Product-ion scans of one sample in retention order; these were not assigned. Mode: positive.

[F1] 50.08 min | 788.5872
strong (>30%): 184.1118 603.7441
medium (5-30%): 601.7476 602.7729 730.8258 770.9491
weak (<5%): 184.9333 647.8247 730.1525

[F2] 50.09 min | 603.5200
strong (>30%): 314.3869 315.3662
medium (5-30%): 271.3416 342.4093
weak (<5%): 346.4270 585.7429

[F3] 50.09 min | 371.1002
strong (>30%): 195.0360
medium (5-30%): 116.9681 268.9494 285.0095 310.9974
weak (<5%): 118.9837 159.0148 192.8971 329.0077 339.3259 352.3938 353.0439 355.0709

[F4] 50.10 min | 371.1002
strong (>30%): 355.1984
medium (5-30%): 195.1429 259.2520 329.0781 353.3671
weak (<5%): 295.1471

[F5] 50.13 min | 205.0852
strong (>30%): 121.1358 149.1587 187.1333
medium (5-30%): 163.1769 188.2379
weak (<5%): 148.0118

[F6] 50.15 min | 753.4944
strong (>30%): 146.9818 184.0733 569.4520 570.4574
medium (5-30%): 106.9081 185.0772 547.4686 548.4747 693.4498 694.4495
weak (<5%): 102.9253 271.9583 303.6906 309.2734 316.8040 318.8798 432.8371 459.9982 474.0202 475.4950 627.1393 629.1897

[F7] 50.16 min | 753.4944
strong (>30%): 693.7029 694.6655
medium (5-30%): 569.6749 570.6913
weak (<5%): 184.2384 390.6641 679.7806 680.6200 735.1317 735.8878

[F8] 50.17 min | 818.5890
strong (>30%): 633.8235 800.8354
medium (5-30%): 329.9255 399.4459 507.4675 534.6766 597.8212 601.8186 625.6714 631.8110 643.7164 649.6321 737.3002 742.9122 759.8409 760.9695 783.7972 785.0183 798.8314 801.8864 807.9625 810.6099

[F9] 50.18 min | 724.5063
strong (>30%): 511.2609 567.3234 623.3856
medium (5-30%): 495.2658 551.3289 679.4483
weak (<5%): 184.0732 439.2041 549.3137 605.3763 607.3906 633.4061 661.4384

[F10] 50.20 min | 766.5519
strong (>30%): 184.0732
medium (5-30%): 95.0856 155.0103 185.0767 186.0774 211.0359 766.5448
weak (<5%): 98.9841 109.1013 121.1010 123.1172 125.0003 135.1161 567.3236

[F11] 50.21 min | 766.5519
strong (>30%): 184.1286 625.7123 679.6592 748.7756 749.7760
medium (5-30%): 185.1368 339.4057 377.4489 390.3132 403.3067 457.4866 483.5488 623.6221 624.7048 629.7489 630.7903 705.8035 706.8978 707.7494 708.8043 730.8777 747.8016

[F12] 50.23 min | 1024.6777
strong (>30%): 520.6732 1006.9385
medium (5-30%): 538.6752 844.8794 863.0059
weak (<5%): 309.3838 682.8387 700.6810 862.3373 894.9283 1007.9098

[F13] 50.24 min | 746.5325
strong (>30%): 184.1206 605.8185 688.6862 728.7600
medium (5-30%): 364.4260 408.4479 547.6711 561.7967 687.6738 729.8179
weak (<5%): 355.4321 390.4611 392.4120 480.6594 552.9295 603.5948 604.9166 686.7782 710.1885 710.8323 723.5381 728.0728

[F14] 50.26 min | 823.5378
strong (>30%): 459.3932 485.4149
medium (5-30%): 339.3878 387.4293 557.6925 791.8280 805.8741
weak (<5%): 361.3697 483.7642 486.3960 692.7729 696.6080 706.8430 814.9749

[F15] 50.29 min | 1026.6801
strong (>30%): 1008.9445
medium (5-30%): 521.7515 522.8427 846.9878 864.8788
weak (<5%): 520.7651 539.7268 540.7167 683.8613 684.7520 702.8997 863.9154 1009.9329

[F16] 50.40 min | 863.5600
strong (>30%): 732.7936 845.8905
medium (5-30%): 520.7308 521.8176 539.7600 581.6012 603.8049 730.9065 731.9121 805.8694 831.8065
weak (<5%): 503.8293 519.8093 525.5313 538.9037 577.6860 578.7479 678.9340 680.3958 701.7604 844.2279 847.0237

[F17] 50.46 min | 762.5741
strong (>30%): 577.7728
medium (5-30%): 184.1460 185.1156 621.7520 704.7488 744.9272
weak (<5%): 575.7349 743.9049

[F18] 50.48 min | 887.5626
strong (>30%): 184.0731 283.0180 627.5350
medium (5-30%): 196.1942 205.0069 284.0220 285.0238 296.8841 309.2760 358.0040 386.7639 424.1983 450.7892 553.4854 573.4025 603.4798 605.5338 884.6992

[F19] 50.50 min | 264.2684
strong (>30%): 204.1391 222.2258 246.3070 247.3117
medium (5-30%): 124.1001 126.1095 147.9319 178.0089 236.0172
weak (<5%): 150.0337 153.1870 155.1276 178.8218 190.9365 195.2416 197.2469

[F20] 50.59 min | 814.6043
strong (>30%): 184.2133 629.7716 796.7827
medium (5-30%): 627.8983 628.7543 630.5355 754.9634 755.8892 756.8496 782.9121 797.9501
weak (<5%): 228.1879 229.1974 554.7338 573.5984 602.8446 631.3560 673.9163 757.5402 784.4274 789.9874 804.2169

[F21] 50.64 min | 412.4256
strong (>30%): 301.3683 353.9548 355.8530 382.6868 396.7041
medium (5-30%): 113.1003 117.1288 166.1576 170.2141 171.2177 199.2385 215.2396 217.1594 302.0463 381.4428 385.7845 403.9607 408.1850

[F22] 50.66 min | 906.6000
strong (>30%): 286.9026 429.2726 601.6588 848.9779 888.8833 889.9250
medium (5-30%): 305.2003 348.3111 355.2502 563.7554 575.7647 605.5720 646.8200 730.8743 778.8816 784.9171 848.3242 863.0466 871.0491 872.1223 887.9861 890.7086

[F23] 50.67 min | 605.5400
strong (>30%): 322.3943 530.7158 531.7261
medium (5-30%): 135.1315 136.1549 149.1588 150.1102 151.1821 303.3098 323.3805 529.7604 548.9452 549.7390 587.8233

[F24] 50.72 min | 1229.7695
strong (>30%): 517.4456 540.8982 667.7999 730.8212 938.9894 941.8157 1027.2418 1072.0796 1088.2655 1117.2388 1118.0771 1118.9514 1184.3011 1195.2363 1212.2189 1212.8955
medium (5-30%): 844.7922 860.9874 958.8982 1025.4790 1027.9082 1114.5848

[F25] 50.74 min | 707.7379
strong (>30%): 184.1167
medium (5-30%): 185.0171 186.1304 356.3055 597.7003 650.7450 663.7883 690.7269 691.7173
weak (<5%): 470.5446 523.7446 567.7869 627.8812 632.9530 645.8209 648.8206 652.6528 662.2925 663.0907 672.9048 673.7555

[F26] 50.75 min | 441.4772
strong (>30%): 189.2209 301.3673 329.3183 353.9403 354.6846 381.3167 382.1516 395.8246 399.7148
medium (5-30%): 142.1837 213.2554 251.2487 270.1424 281.3035 284.3253 316.3645 326.6979 355.7159 365.0966 397.6975 406.6523 411.7394

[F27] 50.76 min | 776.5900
strong (>30%): 184.1374 591.8026 717.7250 718.8663 758.8420
medium (5-30%): 184.9666 390.4523 577.7433 589.8370 593.7716 635.7071 716.7874 744.6776 757.8535 759.7781
weak (<5%): 510.5277 590.7766 700.8414 713.7274 716.0757 741.9246 760.5656

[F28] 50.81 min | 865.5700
strong (>30%): 599.7487 833.8448
medium (5-30%): 541.8087 552.9014 601.7184 605.8195 696.7701 734.9406 750.7781 751.7444 752.9485 753.7539 793.7784 802.7014 805.8621 807.9104 829.8768 846.4191 847.2714 847.8790 848.7219 857.0225

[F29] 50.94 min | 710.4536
strong (>30%): 164.0081 184.0731 547.4713 569.4553 647.4227
medium (5-30%): 120.9662 149.8987 185.0765 250.9690 265.2603 331.0576 426.1696 569.7255 668.0066

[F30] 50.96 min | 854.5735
strong (>30%): 575.6451 599.8736 794.8051 836.7502 837.7455
medium (5-30%): 184.2177 573.7072 576.7533 593.9246 594.8075 597.8619 600.7098 627.8950 669.7823 743.7083 771.1411 777.1689 795.8075 796.9443 819.7590 823.1077 838.3489

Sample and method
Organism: Homo sapiens
MS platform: LTQ Orbitrap Velos
Sample: material: primary human airway epithelial cells; time: 12 h; treatment: mock infection; method: lipidomics LC-MS/MS positive mode, HSS T3 column, LTQ Orbitrap Velos
Title: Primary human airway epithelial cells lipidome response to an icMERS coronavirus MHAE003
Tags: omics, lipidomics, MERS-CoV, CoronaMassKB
